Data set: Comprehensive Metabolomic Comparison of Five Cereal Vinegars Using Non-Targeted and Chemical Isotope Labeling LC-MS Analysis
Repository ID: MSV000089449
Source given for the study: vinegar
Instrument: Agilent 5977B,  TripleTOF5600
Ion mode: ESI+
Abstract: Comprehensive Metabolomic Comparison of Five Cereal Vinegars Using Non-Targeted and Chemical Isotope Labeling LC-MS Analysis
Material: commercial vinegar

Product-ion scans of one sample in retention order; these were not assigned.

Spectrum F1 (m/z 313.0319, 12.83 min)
{"ions": {"84.9634": 35, "91.0581": 18, "139.0488": 33, "156.8876": 100, "167.0447": 12}}

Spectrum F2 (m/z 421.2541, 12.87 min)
{"ions": {"72.0833": 10, "110.0689": 12, "150.0931": 34, "164.1128": 19, "212.1351": 22, "216.1197": 13, "216.1353": 17, "263.1684": 48, "286.1637": 45, "290.1253": 15, "337.2082": 100, "337.2247": 43, "385.2296": 78, "403.2180": 27}}

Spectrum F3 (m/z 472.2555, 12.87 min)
{"ions": {"86.1002": 34, "120.0795": 40, "195.1148": 39, "211.0512": 54, "267.8954": 15, "472.2565": 100}}

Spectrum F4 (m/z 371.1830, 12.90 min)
{"ions": {"73.0494": 31, "129.0554": 5, "133.0171": 5, "178.9637": 6, "222.9311": 6, "248.9935": 20, "250.9674": 44, "265.0233": 11, "266.9977": 100, "268.9839": 5, "281.0523": 25, "285.0100": 6, "355.0688": 34, "371.1848": 99}}

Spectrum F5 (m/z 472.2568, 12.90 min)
{"ions": {"69.0720": 2, "87.1068": 1, "472.2522": 100}}

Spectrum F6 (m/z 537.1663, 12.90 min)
{"ions": {"223.0626": 5, "265.0215": 36, "266.0149": 46, "281.0467": 89, "282.0500": 100, "282.0691": 16, "312.1692": 22, "326.9686": 6, "416.0247": 6, "520.1268": 21}}

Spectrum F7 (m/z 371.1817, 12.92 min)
{"ions": {"73.0483": 27, "121.0865": 4, "133.0119": 5, "206.9972": 5, "207.0323": 8, "222.9399": 5, "248.9904": 17, "250.9691": 38, "265.0213": 15, "266.9983": 100, "268.9735": 5, "281.0543": 25, "355.0678": 39, "371.1811": 80}}

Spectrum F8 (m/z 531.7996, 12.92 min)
{"ions": {"70.0709": 30, "156.0792": 89, "169.1047": 31, "185.1254": 32, "187.1098": 65, "215.1059": 41, "226.1180": 42, "226.1306": 24, "227.1185": 24, "325.1897": 100, "328.1834": 29, "328.2000": 43, "399.2121": 95, "399.2440": 40}}

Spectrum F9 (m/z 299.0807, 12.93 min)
{"ions": {"67.0549": 3, "133.0067": 5, "136.9242": 9, "191.0175": 11, "207.0132": 29, "248.9971": 6, "250.9826": 50, "267.0165": 36, "283.0203": 7, "283.0511": 100}}

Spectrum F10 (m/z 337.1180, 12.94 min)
{"ions": {"206.0904": 12, "217.0739": 13, "230.0925": 19, "231.0917": 21, "232.1027": 20, "233.1095": 16, "243.0920": 96, "244.0864": 14, "245.1029": 100, "259.0860": 14, "273.0988": 38, "278.1003": 14, "291.1092": 34, "337.1194": 100}}

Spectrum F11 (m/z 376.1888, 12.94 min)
{"ions": {"69.0707": 5, "70.0672": 47, "86.0972": 23, "98.0592": 3, "120.0793": 9, "166.0878": 7, "169.1338": 7, "174.9902": 2, "183.1474": 12, "211.1442": 5, "217.1394": 6, "229.1530": 9, "263.1374": 100, "330.1677": 7}}

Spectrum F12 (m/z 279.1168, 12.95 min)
{"ions": {"65.0412": 9, "77.0388": 3, "91.0543": 5, "93.0328": 6, "103.0552": 3, "120.0822": 2, "121.0266": 16, "128.0495": 2, "130.0632": 2, "149.0227": 100, "201.0419": 11, "203.1157": 2, "231.1091": 9}}

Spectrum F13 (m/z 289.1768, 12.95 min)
{"ions": {"86.1005": 44, "104.0682": 5, "120.0793": 12, "127.8859": 6, "156.8934": 13, "157.8955": 13, "158.1172": 100, "186.1264": 43, "201.8917": 53}}

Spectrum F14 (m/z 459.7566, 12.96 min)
{"ions": {"70.0669": 36, "86.0976": 27, "120.0792": 22, "128.1061": 14, "173.1194": 11, "173.1295": 51, "201.1274": 15, "231.0973": 100, "241.1902": 15, "287.1469": 45, "304.1756": 14, "347.2141": 17, "358.1852": 15, "392.2359": 42}}

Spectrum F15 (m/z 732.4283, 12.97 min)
{"ions": {"141.1038": 7, "169.0966": 9, "183.1487": 5, "211.1440": 10, "282.1845": 5, "310.2126": 7, "353.2591": 7, "381.2531": 25, "452.2969": 19, "480.3153": 11, "523.3561": 7, "523.3801": 5, "551.3571": 34, "732.4176": 100}}

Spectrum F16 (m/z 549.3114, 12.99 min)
{"ions": {"70.0725": 15, "72.0851": 3, "86.0969": 10, "153.1089": 9, "191.1101": 15, "191.1208": 5, "229.1525": 100, "230.1611": 53, "313.2136": 6, "531.2852": 59}}

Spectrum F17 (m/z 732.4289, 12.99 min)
{"ions": {"169.0933": 4, "171.1158": 3, "183.1413": 6, "211.1498": 7, "240.1275": 6, "282.1774": 5, "310.2144": 7, "353.2400": 4, "381.2532": 13, "424.2874": 9, "452.2859": 16, "551.3138": 4, "551.3566": 15, "732.4253": 100}}

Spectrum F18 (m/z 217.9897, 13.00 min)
{"ions": {"55.0562": 4, "55.0614": 3, "55.9359": 6, "56.0602": 6, "84.0474": 3, "84.0823": 26, "128.1087": 18, "152.0359": 7, "156.0968": 9, "156.1078": 12, "167.0108": 10, "200.1280": 100}}

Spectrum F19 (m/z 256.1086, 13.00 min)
{"ions": {"56.9673": 17, "117.0643": 24, "140.9128": 37, "143.0726": 43, "144.0807": 100, "154.0628": 53, "164.0421": 23, "165.0668": 23, "167.0810": 17, "170.9269": 18, "171.0851": 18, "182.0523": 18, "182.0657": 18, "256.1080": 58}}

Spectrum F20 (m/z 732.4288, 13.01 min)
{"ions": {"169.0984": 12, "183.1556": 2, "211.1403": 4, "281.1488": 6, "282.1784": 6, "308.1984": 4, "310.2258": 4, "353.2398": 5, "353.2650": 19, "381.2300": 8, "451.2552": 9, "452.2980": 36, "551.3539": 27, "732.4318": 100}}

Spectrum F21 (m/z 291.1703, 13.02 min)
{"ions": {"70.0665": 100, "91.0543": 6, "103.0569": 4, "120.0778": 29, "194.1167": 27, "204.8876": 2}}

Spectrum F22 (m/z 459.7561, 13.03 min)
{"ions": {"70.0660": 17, "173.1282": 17, "231.1028": 100, "287.1521": 11}}

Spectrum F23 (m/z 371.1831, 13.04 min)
{"ions": {"73.0485": 11, "129.0543": 3, "149.0440": 2, "178.9631": 2, "205.0180": 2, "222.9294": 2, "248.9863": 2, "249.0061": 3, "250.9675": 17, "265.0188": 4, "266.9990": 33, "281.0512": 5, "355.0738": 10, "371.1823": 100}}

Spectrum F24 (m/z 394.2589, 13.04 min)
{"ions": {"147.0817": 16, "149.0936": 17, "161.0902": 19, "173.1394": 13, "225.1673": 9, "227.1488": 10, "257.1867": 9, "267.1808": 20, "269.1740": 12, "287.2012": 52, "303.1992": 15, "305.2162": 100, "313.1748": 13, "349.2053": 51}}

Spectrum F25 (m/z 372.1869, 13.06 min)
{"ions": {"73.0482": 9, "74.0486": 4, "130.0601": 2, "179.9581": 2, "205.0281": 2, "249.9909": 5, "250.9700": 6, "251.9650": 11, "266.9970": 9, "267.9982": 20, "281.0637": 2, "282.0569": 2, "356.0691": 20, "372.1842": 100}}

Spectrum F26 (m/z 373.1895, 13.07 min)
{"ions": {"73.0491": 32, "75.0433": 10, "207.0394": 7, "208.9934": 7, "250.9738": 11, "252.9633": 19, "265.0181": 9, "266.9917": 21, "267.0084": 31, "267.9982": 25, "268.9992": 100, "283.0428": 22, "357.0607": 22, "357.0778": 23}}

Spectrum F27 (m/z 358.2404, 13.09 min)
{"ions": {"69.0733": 4, "70.0707": 3, "86.0977": 100, "91.0572": 5, "132.1015": 2, "199.1786": 72, "227.1687": 15, "227.1817": 11, "229.0503": 3, "245.1849": 21, "245.1998": 6, "341.0891": 7, "341.1033": 7}}

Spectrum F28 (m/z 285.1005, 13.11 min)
{"ions": {"56.9453": 20, "70.9606": 13, "72.9401": 15, "169.9988": 15, "175.9841": 17, "182.0334": 12, "209.0475": 40, "225.0229": 26, "226.0101": 18, "226.0268": 100, "227.0578": 46, "243.0350": 23, "244.0314": 48, "244.0459": 18}}

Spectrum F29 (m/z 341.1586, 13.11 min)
{"ions": {"56.9450": 27, "77.0405": 24, "91.0512": 17, "152.0583": 100, "153.0793": 45, "165.0658": 46, "167.0811": 12, "185.0946": 12, "215.0267": 26, "228.0935": 27, "229.0354": 41, "247.0513": 57, "265.0674": 59}}

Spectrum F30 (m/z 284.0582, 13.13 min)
{"ions": {"55.9378": 8, "72.9383": 16, "82.9598": 8, "110.9506": 9, "126.9829": 17, "150.9806": 9, "152.9958": 8, "168.9938": 29, "174.9816": 16, "179.0105": 9, "207.0076": 10, "223.0047": 12, "225.0198": 100, "243.0286": 43}}

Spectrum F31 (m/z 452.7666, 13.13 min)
{"ions": {"70.0660": 49, "86.0938": 12, "115.0821": 13, "120.0788": 13, "120.0882": 9, "173.1281": 100, "201.1259": 11, "217.1147": 98, "304.1673": 37, "313.2432": 5, "330.7123": 15, "358.1837": 46, "392.2254": 11}}

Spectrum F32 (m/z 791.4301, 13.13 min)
{"ions": {"173.1251": 11, "201.1252": 7, "233.1344": 5, "242.1502": 10, "253.1133": 13, "261.1216": 12, "314.2089": 12, "350.1683": 45, "442.2764": 20, "460.2101": 5, "478.2276": 4, "539.3169": 8, "702.3821": 7, "791.4249": 100}}

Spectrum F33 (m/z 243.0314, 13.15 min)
{"ions": {"70.9566": 9, "141.9618": 6, "150.9781": 3, "154.0703": 15, "160.9829": 24, "168.9869": 14, "174.9793": 11, "181.0721": 15, "182.0762": 7, "182.0886": 4, "195.0862": 100, "209.0548": 28, "225.0124": 12, "243.0295": 13}}

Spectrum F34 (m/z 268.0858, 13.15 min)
{"ions": {"71.9567": 14, "82.9809": 14, "104.9996": 10, "110.9727": 13, "119.0210": 19, "135.0124": 16, "149.0654": 7, "153.0215": 68, "163.0540": 5, "165.0255": 27, "165.0623": 5, "191.0408": 37, "209.0497": 100, "227.0591": 95}}

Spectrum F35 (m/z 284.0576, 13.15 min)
{"ions": {"56.9432": 7, "70.9591": 6, "72.9385": 9, "82.9614": 6, "112.9685": 5, "120.9733": 5, "126.9823": 15, "151.0188": 5, "153.0034": 9, "168.9923": 28, "174.9858": 12, "177.0000": 8, "225.0210": 100, "243.0312": 32}}

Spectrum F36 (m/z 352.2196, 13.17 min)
{"ions": {"82.9930": 6, "128.0631": 8, "282.1661": 36, "311.0065": 100}}

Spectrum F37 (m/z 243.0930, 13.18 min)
{"ions": {"72.9396": 8, "78.0471": 7, "115.0552": 27, "160.9931": 25, "167.0573": 3, "167.0705": 24, "181.0816": 13, "182.0817": 37, "193.0797": 10, "195.0889": 100, "243.0967": 43}}

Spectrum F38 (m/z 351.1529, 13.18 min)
{"ions": {"79.0572": 20, "105.0669": 12, "143.0873": 27, "147.1136": 42, "155.0926": 21, "185.1320": 31, "195.1182": 64, "197.1326": 48, "241.1520": 53, "251.1674": 36, "251.1853": 36, "252.1156": 100}}

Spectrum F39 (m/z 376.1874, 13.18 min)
{"ions": {"70.0681": 28, "86.0976": 17, "120.0822": 21, "217.1249": 9, "217.1382": 26, "229.1559": 100, "245.1262": 3, "271.9731": 10, "330.1904": 15}}

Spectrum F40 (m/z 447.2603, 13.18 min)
{"ions": {"70.0713": 22, "86.0943": 37, "141.1102": 24, "166.0838": 17, "169.0988": 34, "183.1503": 36, "207.0406": 10, "209.0242": 38, "279.1729": 66, "282.1927": 100, "341.0320": 37, "343.0129": 12, "376.1946": 13, "376.2220": 83}}

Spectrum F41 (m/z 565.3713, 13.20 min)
{"ions": {"70.0692": 16, "86.0962": 35, "199.1800": 27, "226.1176": 100, "227.1758": 75, "295.2409": 8, "339.2030": 40, "340.2608": 48, "380.1820": 3, "529.1576": 11}}

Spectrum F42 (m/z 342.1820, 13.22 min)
{"ions": {"168.0711": 11, "168.0851": 5, "169.0762": 7, "183.0915": 100, "301.1361": 6, "342.1779": 36}}

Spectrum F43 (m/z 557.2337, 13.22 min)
{"ions": {"557.1281": 35, "557.1580": 4, "557.1759": 16, "557.2269": 100, "557.2545": 6, "557.3120": 2}}

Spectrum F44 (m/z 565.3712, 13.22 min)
{"ions": {"70.0644": 13, "86.0981": 21, "199.1793": 48, "226.1175": 100, "227.1782": 46, "339.2151": 19, "340.2738": 19, "565.3742": 49}}

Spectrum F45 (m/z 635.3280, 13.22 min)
{"ions": {"194.1164": 52, "212.1267": 50, "261.1530": 30, "263.1376": 25, "291.1728": 32, "309.1785": 49, "319.1740": 61, "360.1928": 100, "551.2716": 66, "551.3024": 58, "581.3088": 86, "599.2900": 27, "599.3136": 34, "617.3096": 35}}

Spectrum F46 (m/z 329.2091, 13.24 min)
{"ions": {"84.9568": 19, "86.0959": 100, "98.9862": 95, "99.0475": 20, "120.0786": 6, "170.0802": 26, "184.1280": 20, "184.1376": 14}}

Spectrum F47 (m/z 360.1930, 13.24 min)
{"ions": {"115.0627": 14, "143.0611": 5, "143.0744": 13, "144.0837": 16, "158.0933": 100, "168.0828": 54, "185.1031": 42, "186.0788": 18, "196.0768": 12, "256.1053": 28, "342.2539": 16}}

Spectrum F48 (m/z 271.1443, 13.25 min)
{"ions": {"55.9556": 4, "67.0576": 4, "81.0712": 5, "146.0598": 13, "154.0597": 26, "155.0756": 25, "169.0781": 9, "179.0609": 7, "181.0731": 58, "182.0830": 100, "183.0913": 21, "188.0768": 5, "225.1397": 88, "271.1412": 61}}

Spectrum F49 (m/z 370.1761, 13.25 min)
{"ions": {"93.0680": 8, "103.0557": 3, "120.0824": 100, "177.1061": 71}}

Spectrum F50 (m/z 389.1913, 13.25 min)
{"ions": {"73.0512": 11, "110.9767": 5, "156.0990": 6, "202.1044": 17, "207.0302": 23, "223.0697": 22, "250.9646": 17, "251.9559": 23, "267.9996": 39, "282.0502": 12, "311.1292": 13, "356.0747": 100, "371.1263": 14, "372.1119": 37}}

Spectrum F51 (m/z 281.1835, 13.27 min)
{"ions": {"73.0486": 8, "84.9614": 13, "123.0318": 5, "149.0228": 30, "150.0306": 30, "151.0275": 27, "151.0374": 24, "205.0038": 49, "248.9925": 100, "265.0283": 16}}

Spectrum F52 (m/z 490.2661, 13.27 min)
{"ions": {"70.0668": 16, "91.0580": 2, "120.0819": 16, "130.0639": 10, "172.0754": 6, "175.0873": 5, "183.1441": 8, "217.0999": 10, "229.1537": 100, "234.1246": 19, "262.1208": 2, "300.1269": 6, "359.1690": 4, "376.2152": 4}}

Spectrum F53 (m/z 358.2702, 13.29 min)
{"ions": {"69.0748": 5, "86.0964": 86, "199.1789": 100, "227.1771": 26, "245.1860": 3, "245.2003": 2, "341.0930": 12}}

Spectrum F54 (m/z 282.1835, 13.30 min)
{"ions": {"56.9721": 4, "83.0592": 20, "98.9703": 22, "110.0716": 100, "150.0215": 27, "156.0756": 77}}

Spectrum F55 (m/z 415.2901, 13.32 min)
{"ions": {"72.0794": 17, "86.0989": 66, "143.1217": 21, "144.1029": 14, "157.1352": 54, "185.1245": 54, "199.1781": 100, "203.0495": 17, "209.0273": 17, "245.1855": 25, "281.1726": 13, "356.0332": 22, "397.0759": 39, "397.0995": 55}}

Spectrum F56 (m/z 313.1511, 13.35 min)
{"ions": {"73.0510": 30, "77.0368": 15, "91.0585": 100, "230.9016": 80}}

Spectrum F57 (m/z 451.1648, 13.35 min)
{"ions": {"86.0995": 5, "139.9821": 6, "186.0192": 22, "221.0195": 33, "251.0454": 100, "296.0699": 19, "297.0520": 71, "336.1331": 40, "364.1439": 37, "382.1385": 32, "410.1168": 78, "410.1394": 50, "451.1714": 82}}

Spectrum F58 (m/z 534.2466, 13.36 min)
{"ions": {"70.0657": 46, "120.0825": 30, "144.0749": 16, "171.0953": 45, "182.0514": 37, "182.0667": 18, "192.0569": 28, "192.0721": 19, "263.1349": 17, "263.1463": 100, "400.1819": 62, "480.1835": 45, "532.6049": 47, "534.2478": 48}}

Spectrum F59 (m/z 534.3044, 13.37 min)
{"ions": {"86.0959": 41, "171.0974": 29, "192.0694": 15, "254.1507": 47, "263.1329": 100, "289.1605": 50, "362.1837": 14, "421.2331": 45, "468.1993": 32}}

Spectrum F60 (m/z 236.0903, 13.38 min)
{"ions": {"57.0739": 3, "59.0324": 5, "87.0620": 2, "104.0704": 9, "115.9705": 10, "179.0684": 6, "180.0830": 3, "205.0780": 10, "206.0767": 41, "207.0869": 100, "208.0866": 13, "208.1029": 10, "236.0906": 64}}

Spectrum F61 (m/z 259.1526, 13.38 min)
{"ions": {"53.0419": 10, "55.0574": 30, "55.9367": 17, "57.0600": 10, "72.0834": 100, "86.0980": 81, "132.9732": 19, "146.0550": 16, "160.1360": 80, "189.1018": 43, "202.1134": 33, "217.9974": 22}}

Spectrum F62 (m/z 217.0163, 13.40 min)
{"ions": {"68.0489": 5, "111.0399": 19, "154.0611": 22, "155.0701": 100}}

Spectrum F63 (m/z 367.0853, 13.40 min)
{"ions": {"68.9834": 3, "72.0042": 5, "84.9752": 13, "99.0421": 10, "115.0142": 10, "115.0227": 14, "127.0335": 22, "127.9912": 4, "143.0061": 8, "143.0177": 13, "199.0060": 100, "217.0081": 24, "217.0191": 36, "289.1124": 22}}

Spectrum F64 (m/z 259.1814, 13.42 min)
{"ions": {"86.0969": 3, "144.0800": 3, "156.0645": 8, "159.0940": 3, "160.1315": 5, "170.0797": 2, "171.0931": 14, "183.0926": 5, "189.1001": 29, "201.1025": 12, "202.1061": 16, "215.1301": 7, "241.1728": 2, "259.1795": 100}}

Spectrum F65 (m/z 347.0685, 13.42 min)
{"ions": {"98.9742": 3, "149.0088": 13, "258.0468": 6, "258.0627": 3, "300.1011": 5, "301.0679": 100, "319.0811": 14}}

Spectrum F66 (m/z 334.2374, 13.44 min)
{"ions": {"121.1038": 24, "143.0772": 26, "147.0812": 6, "298.2073": 56, "299.1891": 37, "316.2281": 100}}

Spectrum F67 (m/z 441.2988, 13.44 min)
{"ions": {"70.0717": 4, "70.0767": 13, "197.1288": 21, "441.3046": 100}}

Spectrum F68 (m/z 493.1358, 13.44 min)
{"ions": {"183.1214": 5, "247.1451": 9, "270.0619": 3, "315.0410": 6, "315.0661": 6, "331.0753": 100, "331.1014": 13}}

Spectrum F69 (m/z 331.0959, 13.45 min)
{"ions": {"84.9640": 9, "98.9857": 73, "144.0799": 32, "145.0828": 30, "150.9804": 36, "176.9906": 4, "242.0338": 15, "285.0804": 28, "285.0968": 100, "313.0274": 12}}

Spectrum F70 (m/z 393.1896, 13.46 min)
{"ions": {"136.0775": 24, "149.0240": 100, "150.0180": 17, "150.0267": 8, "151.0265": 84, "302.8137": 12}}

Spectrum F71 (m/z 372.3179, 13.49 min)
{"ions": {"73.0500": 32, "74.0523": 10, "129.0569": 11, "133.0083": 11, "208.0278": 11, "223.9340": 11, "250.9669": 24, "251.9662": 67, "266.0179": 10, "266.9991": 62, "267.9995": 100, "282.0461": 36, "355.0687": 9, "356.0713": 71}}

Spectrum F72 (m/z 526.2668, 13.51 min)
{"ions": {"72.0826": 7, "120.0800": 42, "166.0834": 34, "177.0967": 15, "205.1004": 8, "219.1494": 82, "247.1300": 12, "262.1139": 24, "280.1265": 29, "389.1611": 10, "427.1927": 26, "427.2169": 7, "508.2872": 7, "526.2704": 100}}

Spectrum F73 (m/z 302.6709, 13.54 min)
{"ions": {"72.0838": 15, "84.0461": 11, "86.0942": 6, "130.0633": 27, "143.0687": 100, "158.0903": 15, "158.1016": 34, "217.0532": 44}}

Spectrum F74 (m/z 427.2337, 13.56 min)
{"ions": {"70.0624": 6, "120.0793": 11, "127.0494": 3, "158.0955": 16, "168.0720": 7, "185.1070": 41, "196.0689": 7, "196.0818": 4, "215.1372": 37, "225.1228": 100, "253.1013": 16, "253.1224": 28, "427.2298": 44}}

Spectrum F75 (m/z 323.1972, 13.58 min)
{"ions": {"65.0403": 3, "69.0687": 4, "86.0982": 28, "91.0545": 45, "107.0504": 6, "112.9028": 3, "119.0511": 22, "136.0771": 100, "147.0467": 5, "158.1261": 4, "160.1330": 23, "200.9132": 3, "249.1605": 17, "323.1946": 10}}

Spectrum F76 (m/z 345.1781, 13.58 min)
{"ions": {"70.0347": 9, "70.0699": 7, "86.0962": 11, "120.0832": 3, "121.0913": 6, "222.0822": 8, "223.0413": 4, "345.1755": 100}}

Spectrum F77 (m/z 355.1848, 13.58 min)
{"ions": {"73.0491": 3, "178.9620": 2, "222.9348": 9, "250.9690": 14, "266.9980": 12, "355.1807": 100}}

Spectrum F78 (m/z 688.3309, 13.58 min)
{"ions": {"120.0787": 39, "203.1022": 100, "217.0970": 16, "262.1174": 38, "283.0883": 16, "317.1456": 28, "441.1990": 14, "441.2218": 25, "458.2363": 25, "486.2383": 47, "670.3169": 47, "671.2974": 89, "671.3498": 15, "688.3306": 84}}

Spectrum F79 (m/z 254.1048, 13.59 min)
{"ions": {"54.9855": 4, "56.9667": 12, "71.9515": 20, "77.0377": 7, "195.0664": 100, "213.0783": 70}}

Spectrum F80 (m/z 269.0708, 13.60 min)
{"ions": {"55.9374": 52, "72.9354": 17, "72.9425": 23, "115.9559": 31, "127.9849": 15, "129.9720": 20, "167.0746": 40, "167.0901": 17, "181.0731": 18, "193.0758": 19, "196.1110": 47, "223.1262": 100, "241.1421": 14, "251.1205": 14}}

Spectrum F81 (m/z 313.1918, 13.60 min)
{"ions": {"91.0567": 19, "149.0163": 7, "154.0664": 2, "156.8881": 5, "167.0764": 5, "194.0841": 11, "213.1001": 6, "243.1097": 31, "256.1121": 13, "295.0109": 3, "313.1874": 100}}

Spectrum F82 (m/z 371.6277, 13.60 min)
{"ions": {"73.0484": 31, "111.0420": 8, "129.0559": 13, "222.9359": 10, "248.9878": 13, "250.9679": 27, "251.9684": 9, "265.0230": 18, "266.9996": 100, "267.9962": 23, "281.0544": 24, "282.0547": 8, "355.0761": 33, "356.0764": 12}}

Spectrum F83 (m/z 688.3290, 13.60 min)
{"ions": {"120.0801": 43, "203.1058": 100, "262.1174": 53, "283.0967": 19, "430.1465": 21, "430.2006": 19, "441.2188": 47, "486.2359": 73, "538.2626": 21, "653.2834": 56, "670.3010": 27, "671.2903": 61, "671.3200": 60, "688.3359": 67}}

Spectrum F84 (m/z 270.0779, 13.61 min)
{"ions": {"55.9384": 20, "56.9481": 15, "70.9619": 13, "81.0700": 29, "82.9551": 15, "82.9631": 16, "126.9457": 12, "126.9812": 21, "137.0050": 12, "140.9647": 13, "165.0354": 46, "181.0883": 21, "182.0961": 29, "211.0427": 100}}

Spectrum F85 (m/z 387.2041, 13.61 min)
{"ions": {"56.9646": 2, "195.0703": 31, "207.0619": 8, "213.0801": 100, "256.1698": 13}}

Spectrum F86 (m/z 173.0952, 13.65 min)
{"ions": {"55.9388": 12, "60.9887": 8, "62.9884": 6, "71.0650": 6, "71.9291": 7, "71.9521": 5, "76.0240": 12, "84.9597": 5, "90.9042": 100, "90.9785": 11, "100.9364": 6, "131.9272": 10, "131.9343": 11, "173.0945": 11}}

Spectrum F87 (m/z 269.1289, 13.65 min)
{"ions": {"127.9925": 8, "139.0469": 9, "167.0742": 24, "180.0784": 25, "181.0891": 54, "182.0800": 17, "191.0837": 14, "196.1093": 30, "198.0352": 11, "206.0934": 11, "208.0948": 25, "223.1260": 100, "251.1105": 20, "251.1429": 28}}

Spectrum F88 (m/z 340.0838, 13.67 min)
{"ions": {"71.9295": 10, "72.9396": 4, "79.0535": 7, "129.0690": 9, "146.9919": 27, "148.9656": 10, "162.9785": 5, "237.0638": 51, "253.0522": 13, "263.0381": 100, "281.0405": 96}}

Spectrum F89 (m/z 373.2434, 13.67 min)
{"ions": {"72.0827": 6, "73.0485": 22, "74.0504": 9, "75.0474": 10, "133.0108": 9, "250.9639": 24, "250.9932": 13, "252.9649": 31, "266.9944": 16, "267.0224": 19, "267.9890": 20, "268.9960": 100, "283.0528": 16, "357.0681": 52}}

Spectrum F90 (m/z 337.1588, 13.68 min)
{"ions": {"107.0502": 46, "143.0728": 4, "231.1117": 6, "264.1369": 100, "294.1024": 19}}

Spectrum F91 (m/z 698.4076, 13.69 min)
{"ions": {"70.0698": 7, "86.0983": 5, "187.1094": 38, "215.1026": 13, "300.1622": 9, "300.1909": 8, "312.1981": 7, "328.1801": 11, "328.1973": 17, "371.2371": 12, "399.2239": 73, "413.2513": 14, "484.3137": 28, "512.3079": 100}}
